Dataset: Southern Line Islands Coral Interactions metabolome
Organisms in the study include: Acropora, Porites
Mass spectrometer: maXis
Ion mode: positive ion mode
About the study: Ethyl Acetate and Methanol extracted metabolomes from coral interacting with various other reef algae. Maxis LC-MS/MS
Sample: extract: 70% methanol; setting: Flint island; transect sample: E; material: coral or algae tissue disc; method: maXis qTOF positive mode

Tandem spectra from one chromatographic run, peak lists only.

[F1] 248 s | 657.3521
- S (over 33%): 136.057,336.098,428.052,453.791,505.789,542.799,548.774,555.993,568.789,582.730,586.715,594.425,611.959,654.308

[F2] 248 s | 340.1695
- S (over 33%): 130.051,157.090,171.144,219.052,233.074,255.871,270.883,288.913,297.137,313.098,322.876,334.965,337.669,338.200

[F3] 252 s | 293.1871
- S (over 33%): 156.139,160.134,193.122,194.085,212.097,213.099,230.106,248.107,257.116
- M (8 to 33%): 138.126,157.060,202.130,223.925,228.928

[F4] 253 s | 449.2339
- S (over 33%): 240.086,258.100,259.108,267.103
- M (8 to 33%): 108.922,138.130,151.054,207.049,233.162,276.116,280.323,285.119,377.943,379.895

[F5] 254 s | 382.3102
- S (over 33%): 156.137,183.150
- M (8 to 33%): 121.084,164.921,198.105,205.126,210.913,210.936,262.123,277.066,295.934,301.928,314.211,322.057

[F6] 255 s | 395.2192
- S (over 33%): 122.061,133.086,164.923,166.091,188.092,205.129,213.148,227.105,265.926,300.109,309.197,347.865,362.032,393.204

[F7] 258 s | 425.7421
- S (over 33%): 129.059,133.086,144.077,166.094,188.102,219.105,284.178,293.907,331.922,341.108,360.930,363.882,391.315,397.434

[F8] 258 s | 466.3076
- S (over 33%): 107.089,123.083,157.107,195.094,223.092,225.173,283.136,332.836,338.256,360.397,364.870,372.894,394.372,412.285

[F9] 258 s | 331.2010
- S (over 33%): 119.082,149.031,150.092,185.109,187.075,191.109,194.911,221.901,228.138,228.993,237.915,238.920,261.926,282.915

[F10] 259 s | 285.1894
- S (over 33%): 185.118,198.127,212.142,240.175
- M (8 to 33%): 111.013,131.004,183.103,184.111,224.150,226.159,226.927,227.164,229.137,229.924

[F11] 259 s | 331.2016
- S (over 33%): 133.987,168.075,170.003,171.110,202.897,205.962,216.883,233.071,248.917,256.163,259.914,273.161,284.071,311.880

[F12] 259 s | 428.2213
- S (over 33%): 122.063,133.087,167.054,191.142,210.119,226.946,265.086,325.876,332.862,357.840,361.884,367.876,403.216,428.227

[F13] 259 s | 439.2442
- S (over 33%): 144.072,166.097,177.111,241.100,254.138,301.880,306.375,316.863,324.153,339.188,344.861,359.250,436.215,437.297

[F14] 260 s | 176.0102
- S (over 33%): 156.960
- M (8 to 33%): 94.903,103.055,104.947,116.973,122.951,124.072,128.964,138.950,140.959,153.077,158.961,159.878,160.095

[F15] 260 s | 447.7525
- S (over 33%): 124.081,133.087,144.076,166.089,177.108,188.098,221.033,261.138,287.905,354.909,357.878,388.827,392.864,405.494

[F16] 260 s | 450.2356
- S (over 33%): 124.094,133.092,295.988,330.375,342.868,368.827,380.271,386.851,390.835,402.673,404.332,413.276,420.859,447.737

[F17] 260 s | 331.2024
- S (over 33%): 152.966,165.092,216.995,220.090,260.935,269.917,278.928,290.922,312.228,319.390
- M (8 to 33%): 217.103

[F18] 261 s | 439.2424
- S (over 33%): 140.145,144.077,155.103,162.997,166.090,281.099,290.138,330.086,343.384,352.958,388.340,388.858,401.360,437.238

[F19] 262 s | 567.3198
- S (over 33%): 193.956,205.143,346.819,379.891,389.820,416.213,450.366,454.880,490.228,538.351,565.308
- M (8 to 33%): 207.220

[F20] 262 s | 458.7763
- S (over 33%): 131.070,133.086,155.100,158.094,177.111,214.221,319.892,329.901,335.897,358.970,370.200,418.828,428.731,457.228

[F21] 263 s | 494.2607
- S (over 33%): 144.077,166.089,188.100,434.880,492.243,492.288
- M (8 to 33%): 113.069,133.089,340.394,382.353,405.877,419.059,435.204,451.215

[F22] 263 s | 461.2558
- S (over 33%): 133.086,458.239
- M (8 to 33%): 111.071,166.091,206.136,269.063,332.207,350.863,350.915,357.926,368.860,372.174,396.231,421.348

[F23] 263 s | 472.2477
- S (over 33%): 133.081,155.097,175.095,175.127,177.108,279.190,312.209,328.081,348.027,374.054,381.925,413.281,415.319,470.368

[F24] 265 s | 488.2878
- S (over 33%): 133.082,234.900,321.032,324.848,338.891,361.380,368.903,381.339,393.211,395.009,443.746,444.837,451.038,486.735

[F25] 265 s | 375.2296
- S (over 33%): 160.077,170.969,192.874,206.136,260.890,373.193,375.232
- M (8 to 33%): 172.053,184.897,205.137,247.938,276.199,315.139,373.220

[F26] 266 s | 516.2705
- S (over 33%): 133.085,144.074,155.100,187.088,188.105,285.267,338.328,341.944,341.995,354.115,431.332,443.953,507.899,513.278

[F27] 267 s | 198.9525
- S (over 33%): 95.122,106.988,118.943,120.951,122.951,132.904,134.942,135.938,140.959,156.969,170.099,174.973,176.979,177.962

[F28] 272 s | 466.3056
- S (over 33%): 337.255,412.281
- M (8 to 33%): 109.104,119.088,133.097,157.103,171.128,213.163,223.149,238.130,313.936,413.295,432.221,464.753

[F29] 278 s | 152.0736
- S (over 33%): 116.933,134.944
- M (8 to 33%): 51.984,134.097
- W (up to 8%): 111.093

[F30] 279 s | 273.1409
- S (over 33%): 105.070,107.083,140.955,163.162,177.893,197.932,211.038,211.926,216.096,216.943,223.113,235.130,244.137,252.958
